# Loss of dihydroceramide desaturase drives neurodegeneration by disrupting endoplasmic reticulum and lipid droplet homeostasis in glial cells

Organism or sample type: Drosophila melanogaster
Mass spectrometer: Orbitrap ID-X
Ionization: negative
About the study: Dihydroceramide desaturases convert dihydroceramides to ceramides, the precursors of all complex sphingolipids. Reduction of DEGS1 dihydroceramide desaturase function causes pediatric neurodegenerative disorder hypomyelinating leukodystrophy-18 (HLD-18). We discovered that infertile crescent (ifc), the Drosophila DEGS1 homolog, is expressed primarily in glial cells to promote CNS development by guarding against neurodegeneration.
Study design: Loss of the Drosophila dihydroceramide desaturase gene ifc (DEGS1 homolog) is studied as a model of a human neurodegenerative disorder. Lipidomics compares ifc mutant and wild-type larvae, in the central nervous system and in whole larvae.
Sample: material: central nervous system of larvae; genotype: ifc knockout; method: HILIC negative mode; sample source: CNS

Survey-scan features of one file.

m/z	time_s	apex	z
93.009	505	1.2e5	1
116.928	505	5.6e4	-
112.985	505	3.1e4	-
83.025	512	2.5e4	-
74.025	512	2.4e4	-
94.981	518	1.5e5	-
91.030	518	2.5e4	-
126.905	520	4.8e4	-
74.025	526	2.5e4	-
91.022	530	1.5e5	-
156.946	530	9.3e4	-
99.020	530	4.4e4	-
112.985	530	3.0e4	-
93.009	530	2.7e4	-
174.956	531	1.2e5	-
191.020	531	2.9e4	-
91.022	533	1.4e5	-
126.905	535	5.0e4	-
88.040	535	4.4e4	-
128.035	537	3.7e4	1
94.980	537	3.2e4	-
174.957	539	2.0e5	-
338.989	543	2.9e4	1
93.009	545	1.2e5	1
93.001	545	2.9e4	1
196.939	545	2.7e4	-
97.041	547	3.1e4	-
112.985	547	2.9e4	-
156.946	552	2.5e5	1
174.957	554	3.2e5	1
94.981	556	1.2e5	-
91.022	560	1.3e5	-
174.957	566	3.8e5	-
156.944	566	5.1e4	-
126.905	566	4.7e4	-
97.041	566	2.7e4	-
74.025	566	2.6e4	-
96.960	566	2.5e4	-
156.946	568	2.9e5	-
99.020	568	4.0e4	-
112.985	568	3.0e4	-
112.985	574	3.0e4	-
174.957	579	4.3e5	1
156.946	581	3.3e5	1
126.905	581	4.7e4	-
350.921	581	4.7e4	1
83.025	593	2.4e4	-
174.957	595	4.4e5	-
93.009	595	1.2e5	-
126.905	595	4.4e4	-
93.001	595	2.9e4	1
91.022	597	1.3e5	-
112.985	602	2.7e4	-
196.939	604	3.3e4	-
91.022	608	1.6e5	-
93.009	608	1.1e5	-
99.020	608	4.1e4	-
93.001	610	3.0e4	-
83.025	610	2.5e4	-
97.041	614	3.0e4	-
196.939	616	3.3e4	-
88.040	618	4.3e4	1
156.946	625	3.1e5	-
99.020	625	4.0e4	-
196.939	625	3.5e4	-
97.041	625	3.0e4	-
93.009	627	1.2e5	-
74.025	627	2.6e4	-
238.892	629	3.6e4	-
94.981	635	1.1e5	-
83.025	635	2.6e4	1
91.022	637	1.6e5	-
88.040	637	4.2e4	-
91.021	637	4.1e4	-
174.956	641	4.0e5	1
128.035	641	3.5e4	-
156.946	648	3.0e5	-
91.022	648	1.7e5	-
88.040	648	4.2e4	1
196.939	648	3.1e4	-
93.001	648	3.1e4	-
97.041	648	2.9e4	-
173.104	652	9.2e4	-
99.020	654	4.1e4	-
126.905	656	4.2e4	-
112.985	656	2.9e4	-
173.104	658	1.9e5	1
131.082	658	7.7e4	1
93.001	664	3.4e4	-
94.980	670	2.7e4	-
174.957	672	4.1e5	1
156.946	672	3.1e5	-
94.981	672	1.2e5	-
91.022	674	1.7e5	-
93.009	679	1.2e5	-
126.905	679	4.3e4	-
83.025	685	2.7e4	-
99.020	691	4.6e4	-
98.025	691	2.7e4	-
156.946	693	3.0e5	-
91.022	693	1.9e5	-
93.009	693	1.3e5	-
88.040	693	4.6e4	-
93.001	693	3.9e4	1
196.939	693	3.6e4	-
97.041	693	3.5e4	-
112.985	693	3.3e4	-
83.025	693	3.0e4	1
74.025	693	2.9e4	-
94.981	697	1.1e5	-
126.905	699	4.2e4	-
126.905	704	3.7e4	-
100.986	712	1.0e5	-
166.956	716	3.1e5	-
166.955	716	5.1e4	-
196.939	718	9.3e4	-
122.966	718	9.3e4	1
96.988	718	2.6e4	-
122.967	720	4.7e5	1
228.928	720	1.3e5	-
162.958	720	8.4e4	1
100.986	721	1.0e6	1
144.975	721	4.9e5	1
100.985	721	2.4e5	1
94.981	721	1.2e5	-
188.936	721	1.2e5	1
144.973	721	8.9e4	1
334.889	721	5.9e4	-
171.960	721	2.6e4	-
166.957	723	1.2e6	1
228.932	723	9.6e5	1
188.939	723	8.6e5	1
162.960	723	6.7e5	1
122.967	723	5.7e5	1
334.896	723	5.7e5	1
294.904	723	5.0e5	1
400.868	723	4.4e5	1
268.925	723	3.8e5	1
162.958	723	1.1e5	1
347.886	723	1.0e5	1
184.968	723	7.5e4	-
367.882	723	7.2e4	1
506.834	723	6.9e4	1
272.922	723	5.4e4	1
202.953	723	5.4e4	-
612.799	723	4.9e4	1
96.988	723	4.6e4	-
144.975	725	5.5e5	1
188.937	725	1.2e5	1
440.862	725	8.9e4	1
147.963	725	3.1e4	-
150.962	725	2.7e4	-
258.913	727	3.7e4	-
182.931	728	7.3e4	-
310.878	728	4.6e4	-
350.870	728	3.5e4	-
244.906	730	7.4e4	-
160.949	730	5.7e4	-
99.020	730	3.6e4	-
416.843	730	2.8e4	-
116.959	732	1.0e5	1
204.913	732	8.5e4	-
138.941	732	3.8e4	-
93.009	734	9.0e4	-
93.008	734	2.5e4	-
160.949	735	8.4e4	-
174.956	741	2.3e5	-
116.959	741	8.8e4	-
174.954	741	3.8e4	-
112.985	743	2.5e4	-
99.020	745	3.8e4	-
128.035	745	2.7e4	-
91.022	747	1.7e5	-
83.025	747	2.6e4	-
88.040	749	3.9e4	1
93.009	751	1.1e5	-
156.946	753	2.2e5	-
94.981	753	1.1e5	-
93.009	757	1.2e5	1
112.985	761	2.6e4	-
156.946	762	2.2e5	-
174.957	764	3.0e5	-
126.905	764	3.8e4	-
91.022	766	1.8e5	-
83.025	766	2.8e4	-
97.041	768	3.3e4	-
88.040	770	4.0e4	-
93.001	772	3.6e4	-
128.035	772	3.1e4	-
83.025	774	2.7e4	-
91.022	782	1.8e5	-
93.009	782	1.2e5	1
94.981	782	1.1e5	-
128.035	782	3.1e4	-
112.985	782	2.8e4	-
99.020	791	4.1e4	-
93.009	793	1.2e5	-
93.008	793	2.8e4	-
91.021	795	4.2e4	-
174.957	797	3.0e5	-
94.981	797	1.1e5	-
126.905	797	3.7e4	-
128.035	801	2.9e4	-
93.009	805	1.1e5	-
91.022	807	1.8e5	-
97.041	807	2.9e4	-
94.981	811	1.1e5	-
112.985	811	2.4e4	-
156.946	816	2.2e5	1
91.022	818	1.9e5	-
94.981	818	1.1e5	-
83.025	818	2.7e4	-
97.041	820	2.8e4	-
94.981	822	1.0e5	-
93.001	828	3.7e4	-
156.946	832	2.5e5	-
116.928	834	2.7e4	-
174.957	838	3.6e5	-
156.946	838	2.7e5	-
88.040	838	4.0e4	-
196.939	838	3.7e4	-
128.035	838	3.1e4	-
112.985	838	2.6e4	-
350.921	838	2.6e4	-
99.020	840	4.2e4	-
93.001	840	3.6e4	-
98.025	840	2.5e4	-
174.957	846	3.4e5	-
91.022	848	1.7e5	-
91.021	848	4.1e4	-
128.035	850	3.0e4	-
99.020	851	3.9e4	-
94.993	857	2.5e4	-
91.022	861	1.9e5	-
91.021	861	4.4e4	-
174.956	863	3.0e5	-
156.946	863	2.2e5	1
93.001	865	3.8e4	-
98.025	869	2.4e4	-
93.009	871	1.0e5	1
99.020	871	4.1e4	-
112.985	871	2.8e4	-
99.020	877	4.1e4	-
91.022	880	1.9e5	-
97.041	880	2.9e4	-
94.993	880	2.8e4	-
174.957	882	2.8e5	-
93.009	888	1.1e5	-
91.022	892	2.0e5	-
94.981	892	1.1e5	-
93.009	892	1.0e5	-
91.022	898	2.0e5	-
126.905	904	3.1e4	-
98.025	904	2.6e4	-
97.041	906	3.2e4	-
93.009	908	1.1e5	-
91.022	913	2.1e5	-
99.020	913	4.1e4	-
88.040	913	3.8e4	-
128.035	915	3.0e4	1
94.993	915	2.9e4	-
98.025	915	2.6e4	-
156.946	927	1.9e5	-
94.981	927	1.1e5	-
88.040	927	3.8e4	-
83.025	927	3.2e4	1
97.041	927	3.1e4	-
94.993	927	2.7e4	-
98.025	927	2.6e4	-
93.009	935	1.1e5	-
98.025	935	2.5e4	-
88.040	945	3.6e4	-
112.985	945	2.7e4	-
93.009	947	1.2e5	-
91.022	948	2.0e5	-
156.946	950	1.9e5	-
94.980	956	2.5e4	-
